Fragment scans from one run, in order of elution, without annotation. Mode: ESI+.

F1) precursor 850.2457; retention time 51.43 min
[651.5786,100%]|[815.1195,19%]|[355.0483,14%]|
[763.5654,5%]|[748.5135,5%]|[371.1599,4%]|
[503.1071,4%]|[752.7032,4%]

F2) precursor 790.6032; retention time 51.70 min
[605.6627,100%]|[732.6674,69%]|[649.6241,51%]|
[184.0347,24%]|[604.7125,16%]|[603.6617,11%]|
[692.6051,10%]|[772.6971,8%]

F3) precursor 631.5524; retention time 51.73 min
[346.2729,100%]|[345.2689,66%]|[290.2180,26%]|
[289.2305,21%]|[267.2121,19%]|[347.3066,19%]|
[163.0565,18%]|[268.2853,18%]|[556.5667,16%]|
[272.2116,15%]|[271.2292,14%]|[175.0685,13%]|
[574.6107,11%]|[342.3828,10%]|[161.0364,10%]|
[145.0219,10%]|[328.2657,9%]|[203.1633,9%]|
[327.3057,9%]|[173.0293,9%]|[164.0671,8%]|
[189.0822,8%]

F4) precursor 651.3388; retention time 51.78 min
[634.2061,100%]|[295.2287,94%]|[321.9867,47%]|
[277.2288,12%]|[341.3825,5%]

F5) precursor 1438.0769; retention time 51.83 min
[732.5852,100%]|[706.5842,95%]|[746.5955,15%]|
[720.5967,13%]|[733.5526,8%]|[707.5417,6%]|
[915.6107,6%]|[889.6180,6%]|[1378.9875,4%]

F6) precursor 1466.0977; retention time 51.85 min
[733.5902,100%]|[732.5978,58%]|[734.5572,56%]|
[747.6204,16%]|[748.6097,8%]|[746.6151,8%]|
[916.6711,6%]|[1407.0079,6%]|[917.6482,5%]

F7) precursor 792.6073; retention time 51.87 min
[734.6273,100%]|[733.5927,45%]|[183.9822,12%]|
[651.5908,12%]|[607.7094,10%]|[774.6238,6%]|
[609.5479,5%]

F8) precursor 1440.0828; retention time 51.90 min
[733.6400,100%]|[707.6575,84%]|[732.6932,82%]|
[706.6754,80%]|[734.6115,22%]|[708.6494,18%]|
[747.6705,15%]|[721.6608,13%]|[720.6568,12%]|
[746.6678,12%]|[916.7177,7%]|[1380.1104,7%]|
[890.7189,6%]|[889.6655,4%]

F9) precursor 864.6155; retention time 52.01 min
[540.6118,100%]|[806.6415,47%]|[679.6721,23%]|
[653.6906,17%]|[702.6981,10%]|[846.8097,9%]|
[522.6028,7%]

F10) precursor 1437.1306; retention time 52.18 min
[732.5929,100%]|[915.6256,93%]|[705.6290,62%]|
[706.6002,11%]|[916.6094,10%]|[733.5394,10%]|
[746.6087,9%]

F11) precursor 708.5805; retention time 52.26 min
[184.0728,100%]|[185.0765,33%]|[186.0772,24%]

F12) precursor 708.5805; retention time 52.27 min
[183.9866,100%]|[184.9755,38%]|[185.9866,26%]|
[690.6646,5%]

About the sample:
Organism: Homo sapiens
Mass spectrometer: LTQ Orbitrap Velos
Preparation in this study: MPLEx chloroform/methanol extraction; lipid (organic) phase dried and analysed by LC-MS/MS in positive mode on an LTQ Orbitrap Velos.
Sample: time: 18 hours; treatment: mock infection; material: Calu-3 2B4 cells; method: lipidomics, positive mode
Dataset: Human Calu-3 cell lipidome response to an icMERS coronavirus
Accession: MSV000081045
